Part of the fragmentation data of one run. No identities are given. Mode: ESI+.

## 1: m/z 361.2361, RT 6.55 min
(361.2389,100)
(259.1694,29)
(336.9981,28)
(161.1339,26)
(171.0719,23)
(240.0994,23)
(339.0810,19)
(126.0644,18)
(209.1476,18)
(229.0795,16)

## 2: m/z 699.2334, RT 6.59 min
(376.1165,100)
(346.1065,65)
(354.1344,34)
(324.1233,18)
(347.1099,12)
(377.1164,12)
(325.1279,8)
(355.1340,6)
(428.0994,6)
(376.0294,5)

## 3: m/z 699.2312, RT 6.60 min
(376.1176,100)
(346.1063,53)
(324.1261,35)
(377.1215,26)
(325.1270,11)
(347.1093,10)
(354.1333,10)
(294.0826,6)
(398.0938,6)
(416.1008,5)

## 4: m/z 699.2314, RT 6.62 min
(324.1247,100)
(346.1041,87)
(376.1165,63)
(398.0907,37)
(416.1059,26)
(608.1644,20)
(368.0446,16)
(624.1891,15)
(294.0838,14)
(245.1156,13)

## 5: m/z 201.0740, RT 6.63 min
(187.0622,100)
(178.0569,83)
(201.0738,38)
(190.0636,15)
(192.0695,13)
(176.9779,12)
(197.0642,11)
(128.9473,9)
(111.9863,9)
(158.0660,9)

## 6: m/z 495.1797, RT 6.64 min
(251.0692,100)
(267.1002,89)
(285.1089,31)
(184.0738,30)
(268.1041,22)
(269.0773,22)
(252.0726,14)
(247.1231,13)
(245.1177,13)
(270.0806,11)

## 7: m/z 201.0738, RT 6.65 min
(178.0585,100)
(201.0728,45)
(187.0625,34)
(169.0499,24)
(176.9705,13)
(199.0696,11)
(141.0211,6)
(158.0415,6)
(197.0494,6)
(168.0193,6)

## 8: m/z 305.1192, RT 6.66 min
(291.1078,100)
(282.1039,39)
(292.1100,11)
(245.1180,9)
(267.1006,9)
(229.0859,6)

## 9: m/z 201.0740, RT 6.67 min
(178.0598,100)
(187.0647,52)
(201.0724,51)
(176.9744,17)
(192.0656,17)
(169.0567,13)
(195.0524,11)
(178.9783,8)
(199.0714,8)
(149.0333,8)

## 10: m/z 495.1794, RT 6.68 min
(267.1001,100)
(251.0687,77)
(493.1611,32)
(269.0823,25)
(265.0858,19)
(268.1003,17)
(285.1099,17)
(252.0737,13)
(274.0900,11)
(286.1121,9)

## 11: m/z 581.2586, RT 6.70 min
(581.2621,100)
(579.2584,35)
(337.1057,9)
(338.1113,4)
(355.1343,4)
(557.2731,4)
(337.1465,3)
(161.1312,3)
(268.0722,2)
(269.0492,2)

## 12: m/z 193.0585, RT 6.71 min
(170.0444,100)
(161.0375,53)
(178.0559,36)
(187.0630,24)
(179.0416,23)
(181.0306,12)
(145.0684,10)
(170.9585,10)
(131.9779,7)
(110.9955,7)

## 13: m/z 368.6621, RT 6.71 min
(357.1506,100)
(357.6555,45)
(349.2395,43)
(157.1049,20)
(350.2358,19)
(354.6518,18)
(97.9941,18)
(173.1369,16)
(241.0605,15)
(265.0925,15)

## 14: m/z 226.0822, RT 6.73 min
(175.0365,100)
(213.0531,56)
(203.0667,44)
(187.0405,31)
(212.0683,29)
(214.0605,29)
(224.0785,29)
(221.0764,24)
(174.9852,23)
(144.0588,19)

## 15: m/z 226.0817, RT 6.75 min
(212.0726,100)
(214.0558,59)
(215.0750,36)
(175.0379,29)
(173.0620,23)
(224.0782,22)
(203.0590,19)
(187.0419,18)
(166.0298,17)
(213.0639,15)

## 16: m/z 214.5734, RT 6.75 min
(203.0680,100)
(212.0710,98)
(187.0415,22)
(194.0613,17)
(213.0506,16)
(152.0339,15)
(207.0808,14)
(143.9980,13)
(189.0731,12)
(167.9634,11)

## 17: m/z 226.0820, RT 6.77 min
(203.0654,100)
(175.0398,84)
(212.0716,70)
(214.0636,65)
(224.0870,57)
(221.0740,36)
(152.0650,31)
(145.0647,30)
(213.0566,30)
(201.0571,28)

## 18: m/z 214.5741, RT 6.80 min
(212.0748,100)
(203.0622,97)
(193.0620,43)
(161.0372,27)
(170.0443,24)
(194.0650,19)
(193.1100,13)
(195.0509,12)
(211.0886,12)
(133.0312,11)

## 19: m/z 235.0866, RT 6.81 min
(212.0703,100)
(203.0665,98)
(182.0481,27)
(194.0488,22)
(215.0755,22)
(226.0864,21)
(131.0342,15)
(212.2185,14)
(115.0579,13)
(222.0748,13)

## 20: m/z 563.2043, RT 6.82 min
(335.1258,100)
(336.1295,15)
(337.1067,11)

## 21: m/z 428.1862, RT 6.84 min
(428.1901,100)
(398.0975,61)
(200.1066,55)
(229.0875,49)
(213.0492,24)
(416.0948,20)
(159.0212,17)
(265.0851,16)
(215.0656,15)
(259.1082,15)

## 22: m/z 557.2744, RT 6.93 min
(557.2755,100)
(455.2137,31)
(395.1855,27)
(161.0611,26)
(353.1763,21)
(393.2056,16)
(379.1545,13)
(272.0575,11)
(555.2144,10)
(352.1658,9)

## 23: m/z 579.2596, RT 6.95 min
(579.2548,100)
(349.1442,32)
(321.1470,20)
(337.0993,12)
(322.1539,8)
(367.1651,8)
(249.1276,7)
(427.2431,7)
(210.0738,7)
(259.0939,7)

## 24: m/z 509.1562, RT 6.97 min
(281.0810,100)
(251.0689,60)
(299.0892,50)
(269.0777,23)
(252.0690,14)
(282.0855,13)
(506.2530,13)
(322.1031,8)
(284.1620,8)
(507.2985,8)

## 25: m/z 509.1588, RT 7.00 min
(281.0793,100)
(251.0681,72)
(299.0887,50)
(269.0771,39)
(282.0816,39)
(506.2452,14)
(184.0769,12)
(265.0892,12)
(476.1424,11)
(252.0682,10)

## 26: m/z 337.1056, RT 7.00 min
(337.1026,100)
(335.1330,85)
(294.9257,17)
(315.1271,15)
(312.9333,12)
(206.9820,11)
(308.0531,9)
(190.0573,9)
(240.1172,9)
(312.0038,8)

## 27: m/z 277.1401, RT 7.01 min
(277.1402,100)
(234.9525,23)
(266.0735,22)
(156.0372,20)
(149.0130,14)
(229.9946,14)
(117.0182,12)
(184.0422,12)
(267.0779,12)
(275.0961,12)

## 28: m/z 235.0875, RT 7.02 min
(175.0361,100)
(203.0641,98)
(235.0886,74)
(184.0401,56)
(194.0669,38)
(221.0760,34)
(212.0710,30)
(166.0256,21)
(226.0749,19)
(183.0815,16)

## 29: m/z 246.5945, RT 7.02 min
(189.0571,100)
(186.0234,31)
(187.0358,25)
(149.1329,18)
(234.0689,18)
(244.0265,17)
(194.0632,16)
(214.0560,15)
(196.0439,15)
(203.0688,14)

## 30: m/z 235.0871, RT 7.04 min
(175.0336,100)
(203.0653,56)
(184.0388,54)
(235.0896,51)
(226.0815,25)
(212.0698,12)
(161.0392,11)
(194.0659,10)
(166.0255,9)
(196.0562,8)

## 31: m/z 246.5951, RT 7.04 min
(189.0561,100)
(175.0343,67)
(184.0368,55)
(203.0632,48)
(190.0588,46)
(245.0849,43)
(131.0525,37)
(186.0246,32)
(193.0380,31)
(206.0313,30)

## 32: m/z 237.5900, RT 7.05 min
(175.0348,100)
(184.0398,85)
(203.0658,67)
(235.0869,56)
(212.0697,53)
(166.0286,26)
(161.0377,19)
(224.0820,17)
(215.0759,16)
(226.0819,16)

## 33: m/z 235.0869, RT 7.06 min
(235.0872,100)
(175.0332,76)
(184.0407,75)
(203.0637,67)
(212.0706,28)
(226.0822,28)
(166.0296,17)
(207.0595,17)
(215.0743,16)
(193.0437,16)

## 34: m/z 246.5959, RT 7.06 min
(189.0559,100)
(203.0655,67)
(214.0567,44)
(211.0711,43)
(187.0399,30)
(177.0542,30)
(241.0545,28)
(190.0578,26)
(161.0606,25)
(186.0216,24)

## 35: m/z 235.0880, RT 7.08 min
(184.0419,100)
(203.0665,98)
(175.0333,85)
(215.0725,26)
(185.0567,24)
(212.0719,23)
(233.0936,19)
(193.0457,18)
(211.0741,17)
(157.0595,17)

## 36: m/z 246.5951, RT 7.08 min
(189.0559,100)
(229.0872,63)
(131.0515,48)
(190.0578,36)
(234.0661,33)
(212.1584,28)
(203.0716,26)
(245.0826,22)
(210.0724,21)
(224.0765,20)

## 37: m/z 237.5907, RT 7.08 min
(175.0348,100)
(235.0881,82)
(184.0365,80)
(203.0649,74)
(226.0842,30)
(224.0801,29)
(170.0431,19)
(236.0866,15)
(161.0355,14)
(183.0869,14)

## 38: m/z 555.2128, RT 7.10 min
(555.2129,100)
(272.0579,100)
(324.1213,55)
(552.2018,52)
(310.1074,41)
(338.1060,38)
(273.0617,37)
(213.0538,34)
(274.0701,33)
(244.0571,27)

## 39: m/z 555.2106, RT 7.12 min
(272.0567,100)
(244.0606,46)
(274.0715,35)
(273.0627,29)
(213.0565,28)
(298.0737,24)
(266.1569,21)
(310.1113,19)
(264.1435,16)
(552.2020,16)

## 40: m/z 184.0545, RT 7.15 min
(179.0475,100)
(170.0420,55)
(182.0466,51)
(161.0352,46)
(115.9782,44)
(141.9588,36)
(159.9634,36)
(159.0512,29)
(177.9825,29)
(135.1102,26)

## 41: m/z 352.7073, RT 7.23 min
(324.0876,100)
(339.1105,99)
(272.1425,62)
(90.9805,50)
(332.1300,50)
(326.1002,50)
(202.1067,45)
(325.0942,42)
(314.1809,41)
(323.1817,41)

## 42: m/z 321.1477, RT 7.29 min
(321.1499,100)
(281.0822,26)
(294.0798,19)
(299.0888,17)
(272.1586,16)
(123.1161,14)
(145.1076,13)
(281.2200,12)
(182.0672,10)
(202.1430,10)

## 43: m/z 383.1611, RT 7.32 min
(134.0611,100)
(381.1608,78)
(323.1887,65)
(314.1855,60)
(383.1555,53)
(381.2861,47)
(323.6859,35)
(218.1158,32)
(195.0542,31)
(266.0692,29)

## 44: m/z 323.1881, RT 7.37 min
(281.0795,100)
(282.0883,40)
(323.1926,37)
(314.1833,31)
(177.0504,26)
(147.1201,25)
(281.1401,23)
(250.2382,23)
(299.1024,23)
(286.8159,22)

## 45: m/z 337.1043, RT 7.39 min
(337.1078,100)
(323.6894,49)
(177.0461,28)
(314.1838,25)
(282.0779,18)
(335.2594,18)
(109.1036,14)
(314.6837,12)
(315.1887,12)
(281.1483,12)

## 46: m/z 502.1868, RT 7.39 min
(502.1841,100)
(286.0724,68)
(258.0805,49)
(287.0745,24)
(381.2793,22)
(499.2157,13)
(259.0936,13)
(242.2881,8)
(317.1767,7)
(187.0680,7)

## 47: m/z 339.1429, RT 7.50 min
(337.1043,100)
(316.1189,18)
(307.1906,17)
(234.1012,12)
(229.0835,12)
(195.0465,11)
(218.0735,11)
(128.9872,11)
(308.0901,11)
(175.2027,10)

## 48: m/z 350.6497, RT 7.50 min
(218.0721,100)
(349.1427,71)
(195.0546,70)
(177.0466,58)
(256.0874,35)
(219.0730,34)
(95.0482,30)
(241.0891,30)
(213.0636,26)
(159.0314,23)

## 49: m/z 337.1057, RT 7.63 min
(337.1067,100)
(306.1854,15)
(236.1443,13)
(167.0394,13)
(127.9217,11)
(213.1185,10)
(259.0897,9)
(241.0810,9)
(141.0636,9)
(230.8733,9)

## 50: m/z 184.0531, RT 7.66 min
(170.0420,100)
(159.9689,52)
(179.0471,36)
(161.0350,32)
(161.9655,27)
(141.9578,24)
(144.0000,20)
(162.0109,17)
(163.0040,16)
(142.9737,15)

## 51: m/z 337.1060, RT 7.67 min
(337.1062,100)
(335.1263,20)
(316.0069,12)
(273.8472,10)
(81.0701,10)
(257.0972,9)
(292.0874,9)
(335.0926,9)
(331.2133,9)
(134.0012,8)

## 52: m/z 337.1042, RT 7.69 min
(337.1065,100)
(229.0580,12)
(229.0809,11)
(335.1266,10)
(309.8826,8)
(186.0953,8)
(250.1620,7)
(301.1249,7)
(161.0620,7)
(328.9100,7)

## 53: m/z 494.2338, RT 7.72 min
(476.2228,100)
(477.2246,22)
(394.1469,15)
(420.1633,14)
(370.1458,14)
(412.1515,13)
(251.0711,9)
(494.2345,9)
(355.1231,9)
(478.2289,9)

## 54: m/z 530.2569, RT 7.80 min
(485.1952,100)
(189.0546,87)
(283.1317,35)
(486.2011,32)
(203.0712,26)
(131.0488,13)
(255.0994,11)
(190.0586,10)
(229.0915,9)
(309.1475,8)

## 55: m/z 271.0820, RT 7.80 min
(271.0805,100)
(262.0808,16)
(218.0732,16)
(209.1029,15)
(222.9760,15)
(156.0887,14)
(183.0861,14)
(201.0450,12)
(155.0821,11)
(159.0578,10)

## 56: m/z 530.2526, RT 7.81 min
(485.1959,100)
(189.0555,98)
(486.2056,31)
(203.0705,27)
(131.0511,19)
(283.1306,18)
(190.0609,13)
(530.2546,12)
(255.0995,10)
(199.0395,9)

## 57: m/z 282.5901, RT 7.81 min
(271.0816,100)
(280.0865,34)
(281.0772,23)
(262.0768,14)
(227.0765,12)
(269.9135,11)
(194.0848,11)
(193.9615,10)
(223.1461,9)
(237.1815,9)

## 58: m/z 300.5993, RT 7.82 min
(289.0912,100)
(280.0865,36)
(271.0857,29)
(262.0715,17)
(231.1086,15)
(170.0838,14)
(131.0502,14)
(168.0488,13)
(259.0941,13)
(246.0414,12)

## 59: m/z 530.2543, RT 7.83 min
(485.1980,100)
(189.0582,88)
(203.0746,53)
(229.0850,33)
(528.1680,32)
(309.1481,25)
(339.2932,22)
(486.1964,20)
(255.1031,19)
(286.0719,18)

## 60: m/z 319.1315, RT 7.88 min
(319.1337,100)
(259.0947,16)
(229.0862,9)
(281.0727,8)
(285.8993,7)
(301.2300,7)
(261.9888,6)
(307.0860,6)
(312.0716,6)
(217.0659,5)

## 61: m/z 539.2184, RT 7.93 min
(272.0549,100)
(244.0626,55)
(539.2164,32)
(523.2289,20)
(250.1581,19)
(274.0708,19)
(273.0608,17)
(245.0621,13)
(252.1777,10)
(521.2075,10)

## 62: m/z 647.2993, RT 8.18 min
(349.1418,100)
(321.1466,36)
(350.1421,26)
(346.2393,8)
(322.1487,7)
(349.0903,6)
(345.2349,6)
(243.1717,6)

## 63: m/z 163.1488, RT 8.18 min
(163.1505,100)
(124.0863,19)
(107.0839,16)
(161.0339,10)
(81.0692,10)
(155.0925,7)
(129.0609,7)
(85.1043,6)
(117.9776,6)
(120.0600,5)

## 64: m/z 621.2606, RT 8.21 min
(621.2626,100)
(338.1022,37)
(340.1196,33)
(310.1107,17)
(252.1384,11)
(420.1390,10)
(339.1068,8)
(283.1561,7)
(310.0763,7)
(284.0586,7)

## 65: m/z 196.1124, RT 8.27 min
(170.0426,100)
(193.0588,59)
(161.0390,50)
(179.0481,49)
(174.9744,44)
(152.0330,29)
(196.1127,25)
(167.0263,22)
(177.0563,19)
(133.0475,18)

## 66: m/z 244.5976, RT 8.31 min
(210.0736,100)
(182.0418,43)
(219.0792,43)
(191.0485,37)
(189.0546,18)
(201.0725,17)
(186.0674,12)
(222.0841,9)
(228.0806,9)
(175.0443,8)

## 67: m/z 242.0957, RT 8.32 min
(210.0757,100)
(182.0443,40)
(219.0787,32)
(191.0428,19)
(233.0908,17)
(218.0721,16)
(167.0875,15)
(187.0415,13)
(216.0526,12)
(109.1003,12)

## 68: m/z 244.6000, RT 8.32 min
(210.0743,100)
(182.0423,69)
(242.0978,37)
(201.0674,37)
(191.0482,31)
(219.0799,30)
(243.0984,27)
(189.0556,20)
(222.0844,19)
(233.0859,17)

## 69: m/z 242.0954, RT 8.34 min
(210.0730,100)
(219.0806,52)
(191.0496,38)
(182.0430,37)
(218.0763,34)
(133.1023,30)
(177.0495,28)
(153.0374,21)
(133.0644,15)
(122.1066,13)

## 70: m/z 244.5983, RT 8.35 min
(210.0766,100)
(189.0552,85)
(191.0513,68)
(219.0772,56)
(182.0414,38)
(201.0630,35)
(242.0949,30)
(173.0350,27)
(162.0436,25)
(177.0550,24)

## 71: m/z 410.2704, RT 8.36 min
(410.2690,100)
(180.0666,74)
(121.0301,25)
(248.1299,10)
(388.8958,9)
(165.0740,8)
(164.0721,7)
(342.2032,7)
(408.1395,6)
(225.8909,5)

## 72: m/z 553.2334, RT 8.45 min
(553.2350,100)
(286.0747,85)
(258.0786,34)
(287.0744,28)
(338.1031,17)
(288.0859,16)
(535.2289,15)
(250.1603,13)
(536.2295,8)
(259.0798,8)

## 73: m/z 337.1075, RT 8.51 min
(337.1053,100)
(324.1073,36)
(335.1663,23)
(163.1417,12)
(229.1022,10)
(302.9773,9)
(334.0016,8)
(84.9589,7)
(278.8957,7)
(219.1985,7)

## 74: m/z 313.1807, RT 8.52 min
(313.1843,100)
(189.0550,61)
(257.1172,33)
(215.0727,16)
(173.0623,12)
(201.0559,7)
(145.0657,7)
(187.0787,6)
(161.0592,5)
(257.0871,5)

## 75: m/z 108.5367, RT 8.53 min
(87.0043,100)
(98.0134,56)
(96.0098,38)
(94.0095,33)
(89.0779,32)
(95.0309,16)
(105.0125,12)

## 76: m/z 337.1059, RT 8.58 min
(337.1049,100)
(335.1623,30)
(333.0926,18)
(281.2302,16)
(145.1026,15)
(315.1179,15)
(335.1070,15)
(159.0725,14)
(229.0872,14)
(117.9989,14)

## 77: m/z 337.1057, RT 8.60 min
(337.1092,100)
(335.2575,38)
(151.1513,34)
(297.7716,23)
(135.1164,21)
(335.2179,21)
(335.1334,20)
(308.0713,18)
(317.1014,16)
(110.1062,16)

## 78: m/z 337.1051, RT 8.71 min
(337.1061,100)
(315.1055,30)
(109.0994,23)
(195.0537,22)
(177.0414,20)
(335.2737,20)
(229.1019,14)
(324.1296,13)
(325.6990,13)
(137.1353,12)

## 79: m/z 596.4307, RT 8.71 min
(596.4277,100)
(196.1105,51)
(313.1466,42)
(537.3979,37)
(573.3083,22)
(266.1591,18)
(284.1675,15)
(257.0835,14)
(181.0912,14)
(538.4003,13)

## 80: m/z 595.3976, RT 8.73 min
(595.4001,100)
(196.1132,55)
(266.1556,30)
(284.1638,23)
(181.0907,22)
(313.1464,20)
(537.3947,19)
(493.3323,17)
(573.3041,15)
(197.1187,10)

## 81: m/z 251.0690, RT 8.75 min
(251.0711,100)
(211.9882,20)
(229.9450,11)
(244.9667,11)
(119.0132,10)
(206.1556,10)
(200.9488,9)
(167.0376,8)
(216.9088,7)
(234.1165,7)

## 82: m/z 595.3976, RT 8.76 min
(595.3956,100)
(537.4032,18)
(493.3324,17)
(573.3091,16)
(538.3948,11)
(337.0942,11)
(545.3139,11)
(417.3174,10)
(501.2475,9)
(83.0487,9)

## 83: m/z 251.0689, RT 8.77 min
(251.0713,100)
(235.1374,19)
(118.9204,15)
(81.0675,14)
(123.0438,14)
(194.0601,12)
(211.1124,12)
(133.0370,12)
(192.0486,11)
(186.0344,11)

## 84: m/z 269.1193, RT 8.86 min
(228.0912,100)
(237.0970,76)
(219.0857,63)
(260.1159,52)
(258.1179,28)
(249.1094,18)
(143.0857,18)
(207.0718,15)
(248.8044,15)
(168.0626,15)

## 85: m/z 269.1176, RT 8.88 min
(237.0981,100)
(228.0906,95)
(260.1132,31)
(246.0956,26)
(207.9363,23)
(223.1175,22)
(249.1115,21)
(143.0378,19)
(258.1083,18)
(216.0770,17)

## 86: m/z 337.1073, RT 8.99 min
(337.1048,100)
(305.2005,15)
(163.1490,12)
(305.0847,11)
(91.0367,8)
(298.9398,8)
(266.0630,7)
(268.7081,7)
(314.0353,7)
(317.1171,7)

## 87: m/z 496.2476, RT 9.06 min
(252.1749,100)
(257.0815,68)
(496.2453,40)
(251.1648,26)
(313.1445,23)
(250.1619,18)
(253.1794,17)
(196.1112,15)
(215.0370,14)
(258.0853,13)

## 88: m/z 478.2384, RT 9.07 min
(250.1606,100)
(478.2390,78)
(234.1285,21)
(235.1341,19)
(220.1123,19)
(251.1629,16)
(422.1748,12)
(213.0544,11)
(316.2069,9)
(195.1036,7)

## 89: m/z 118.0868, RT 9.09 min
(118.0858,100)
(76.9325,4)

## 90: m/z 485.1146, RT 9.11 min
(485.1121,100)
(225.0440,5)
(315.1447,4)
(224.0642,4)
(229.0860,3)
(168.0536,3)
(227.0398,3)
(339.2909,3)
(302.0465,3)
(148.9980,3)

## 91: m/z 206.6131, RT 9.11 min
(204.1132,100)
(195.1049,40)
(81.0687,13)
(164.1022,11)
(110.9691,11)
(95.0872,10)
(125.9848,10)
(107.0836,9)
(80.9755,7)
(153.0718,7)

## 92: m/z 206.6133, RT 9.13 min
(204.1109,100)
(195.1058,60)
(205.1097,12)
(186.1015,10)
(93.0685,8)
(146.9987,6)
(183.1009,5)
(181.1067,5)
(143.9900,5)
(165.1263,4)

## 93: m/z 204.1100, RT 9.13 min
(204.1104,100)
(195.1113,32)
(185.0568,23)
(165.0085,21)
(109.0992,20)
(81.0724,18)
(136.9875,18)
(170.0939,17)
(107.0917,16)
(110.9745,16)

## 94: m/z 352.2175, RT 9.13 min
(352.2184,100)
(195.1055,22)
(204.1107,17)
(186.1019,12)
(181.1107,6)
(95.0883,5)
(333.2486,5)
(164.1068,4)
(213.1135,3)
(93.0699,3)

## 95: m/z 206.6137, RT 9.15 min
(204.1112,100)
(195.1045,59)
(81.0682,9)
(164.1040,8)
(204.0800,7)
(196.0994,7)
(181.1061,7)
(79.0559,5)
(182.1156,5)
(121.1016,5)

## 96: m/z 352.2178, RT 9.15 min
(352.2182,100)
(204.1102,34)
(195.1059,18)
(186.0984,17)
(128.9854,11)
(213.1147,10)
(350.2705,7)
(350.1480,6)
(110.9775,6)
(333.2404,5)

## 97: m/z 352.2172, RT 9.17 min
(352.2204,100)
(195.1044,63)
(350.1501,43)
(239.2416,36)
(204.1100,34)
(350.2637,31)
(182.1196,29)
(112.0199,24)
(81.0687,23)
(109.1055,23)

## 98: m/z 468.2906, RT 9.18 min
(252.1745,100)
(468.2893,63)
(412.2300,56)
(196.1134,47)
(250.1590,28)
(253.1762,17)
(308.1700,13)
(181.0878,11)
(466.2773,10)
(318.2218,9)

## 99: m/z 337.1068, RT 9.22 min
(337.1066,100)
(311.1886,42)
(330.2112,28)
(329.1922,25)
(312.1935,22)
(266.0480,12)
(313.2049,11)
(241.1059,10)
(276.9135,10)
(314.9228,10)

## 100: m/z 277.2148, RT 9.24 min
(277.2166,100)
(266.0688,20)
(156.9023,15)
(234.0807,14)
(231.0003,13)
(251.1888,12)
(228.9351,10)
(233.0473,9)
(234.9532,9)
(231.9308,8)

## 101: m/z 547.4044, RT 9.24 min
(329.1999,100)
(311.1911,81)
(547.4031,30)
(312.1927,22)
(330.2047,20)
(250.1679,7)
(293.1783,5)

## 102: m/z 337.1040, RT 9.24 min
(337.1089,100)
(329.2025,41)
(311.1912,32)
(312.1928,28)
(293.1806,26)
(315.1094,12)
(180.0541,12)
(333.1964,11)
(303.0272,11)
(295.0848,10)

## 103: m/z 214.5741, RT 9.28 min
(212.0741,100)
(203.0671,80)
(173.0375,20)
(188.0408,17)
(191.0606,17)
(198.1987,16)
(193.0591,11)
(194.0362,11)
(203.0304,11)
(203.1327,10)

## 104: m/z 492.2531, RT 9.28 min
(250.1585,100)
(234.1309,28)
(251.1648,17)
(196.1119,16)
(235.1357,11)
(220.1118,10)
(181.0909,9)
(250.1270,6)
(313.1261,5)
(264.1347,5)

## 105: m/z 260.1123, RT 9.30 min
(229.0508,100)
(189.0554,50)
(227.0721,41)
(213.0554,34)
(203.0364,32)
(205.0498,30)
(230.0518,30)
(201.0547,29)
(244.0729,28)
(212.0688,26)

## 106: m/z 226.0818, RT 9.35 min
(203.1307,100)
(212.1355,67)
(149.0133,64)
(130.9996,44)
(175.0377,36)
(213.0578,35)
(129.0692,31)
(212.0732,25)
(199.0606,23)
(167.0261,20)

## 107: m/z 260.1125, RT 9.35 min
(229.0531,100)
(227.0706,90)
(205.0518,31)
(201.0532,30)
(189.0549,19)
(217.0526,18)
(228.0777,17)
(230.0548,17)
(203.0692,17)
(217.0727,13)

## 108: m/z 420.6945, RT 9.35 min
(341.1228,100)
(350.1286,56)
(332.1144,33)
(333.1133,7)
(342.1271,7)
(419.1567,6)
(257.0872,6)
(353.1410,6)
(387.1143,6)
(343.3563,6)

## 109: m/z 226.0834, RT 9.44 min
(213.0549,100)
(187.0393,80)
(175.0397,75)
(204.9665,65)
(214.0620,60)
(224.0795,51)
(221.1567,37)
(179.9663,35)
(205.9965,33)
(181.0598,32)

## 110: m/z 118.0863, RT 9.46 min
(118.0852,100)
(94.9446,6)

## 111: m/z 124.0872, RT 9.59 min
(124.0886,100)
(84.9564,11)
(102.9744,4)

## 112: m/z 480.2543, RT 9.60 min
(252.1740,100)
(480.2545,53)
(424.1917,53)
(196.1130,29)
(253.1799,16)
(425.1938,15)
(181.0878,9)
(213.0547,7)
(182.0937,7)
(184.1114,7)

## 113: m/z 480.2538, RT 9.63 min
(251.0694,100)
(252.1767,83)
(424.1941,37)
(425.1912,31)
(413.0775,24)
(252.0728,22)
(196.1072,22)
(353.2923,21)
(253.0606,20)
(441.8164,20)

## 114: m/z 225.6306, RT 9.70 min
(205.1201,100)
(214.1213,83)
(196.1139,14)
(83.0872,10)
(158.9652,10)
(175.0891,10)
(104.0105,9)
(199.9839,9)
(93.0719,8)
(162.0990,8)

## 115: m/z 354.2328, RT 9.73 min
(354.2326,100)
(196.1114,10)
(205.1187,5)
(110.9781,4)
(146.9951,3)
(109.1011,3)
(349.2062,3)
(317.2520,3)
(128.9861,3)
(337.1676,3)

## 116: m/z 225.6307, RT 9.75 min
(214.1223,100)
(205.1210,66)
(90.9757,19)
(178.1190,18)
(196.1116,18)
(110.9777,18)
(209.2083,15)
(205.2233,14)
(181.9534,14)
(221.1472,14)

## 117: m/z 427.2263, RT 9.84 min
(381.2087,100)
(427.2252,75)
(382.2057,39)
(325.1448,18)
(393.8511,12)
(324.0871,11)
(348.2035,11)
(196.1108,10)
(339.1536,9)
(265.0926,8)

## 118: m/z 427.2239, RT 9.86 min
(381.2100,100)
(427.2254,29)
(220.9410,20)
(382.2100,19)
(182.0990,18)
(377.9055,16)
(269.0641,15)
(324.0827,14)
(172.0773,14)
(273.2001,13)

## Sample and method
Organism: Citrus sinensis
MS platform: maXis 4G
Preparation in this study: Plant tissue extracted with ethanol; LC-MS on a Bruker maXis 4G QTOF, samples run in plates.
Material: Roots
Strain: Hamlin
Hlb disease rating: 1
Genotype: rootstock: Swingle
Title: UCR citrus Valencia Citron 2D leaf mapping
